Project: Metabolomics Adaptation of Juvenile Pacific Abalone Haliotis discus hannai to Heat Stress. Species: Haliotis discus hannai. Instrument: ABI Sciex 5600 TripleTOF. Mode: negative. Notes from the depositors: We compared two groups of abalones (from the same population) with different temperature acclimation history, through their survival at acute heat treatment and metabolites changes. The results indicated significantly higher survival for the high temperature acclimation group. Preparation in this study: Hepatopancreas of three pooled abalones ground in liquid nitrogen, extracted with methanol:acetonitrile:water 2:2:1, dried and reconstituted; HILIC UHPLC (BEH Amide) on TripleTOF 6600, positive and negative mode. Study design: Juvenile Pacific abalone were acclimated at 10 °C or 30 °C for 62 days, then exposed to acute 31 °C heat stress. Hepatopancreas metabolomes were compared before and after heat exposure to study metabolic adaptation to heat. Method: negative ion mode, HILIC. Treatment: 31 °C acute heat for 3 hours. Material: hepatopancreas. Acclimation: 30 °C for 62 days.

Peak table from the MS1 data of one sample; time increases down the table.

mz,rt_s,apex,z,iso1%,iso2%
150.001,264,2.0e3,-,-,-
290.070,264,1.7e3,-,-,-
449.180,264,1.0e4,1,18,5
365.138,264,3.5e3,-,-,-
144.036,264,3.3e3,-,-,-
259.026,264,3.0e3,-,-,-
239.139,264,2.9e3,-,-,-
191.029,264,2.7e3,-,-,-
306.048,264,2.2e3,-,-,-
161.016,264,1.9e3,-,-,-
154.999,264,1.6e3,-,-,-
139.021,264,1.6e3,-,-,-
152.009,264,1.4e3,-,-,-
456.185,264,1.4e3,1,27,-
122.982,265,1.3e4,-,-,-
408.152,265,4.8e3,1,17,-
280.117,265,3.9e3,-,-,-
344.083,265,2.1e3,-,-,-
448.184,265,2.1e3,-,-,-
300.023,265,1.6e3,-,-,-
302.022,265,1.6e3,-,-,-
378.115,265,1.5e3,-,-,-
227.212,265,1.4e3,-,-,-
435.139,266,5.4e3,-,-,-
341.162,266,3.4e3,1,16,-
270.078,266,3.1e3,-,-,-
305.031,266,2.3e3,-,-,-
172.070,266,1.5e3,-,-,-
296.107,267,3.7e3,-,-,-
345.113,267,2.9e3,-,-,-
178.045,267,2.7e3,-,-,-
479.257,267,2.0e3,1,22,-
168.042,267,1.5e4,1,7,6
231.110,267,1.5e4,1,9,-
643.255,267,1.0e4,1,26,6
259.161,267,2.5e3,-,-,-
452.210,267,1.6e3,-,-,-
142.057,268,4.2e3,-,-,-
363.158,268,2.2e3,-,-,-
136.047,269,9.9e3,1,7,-
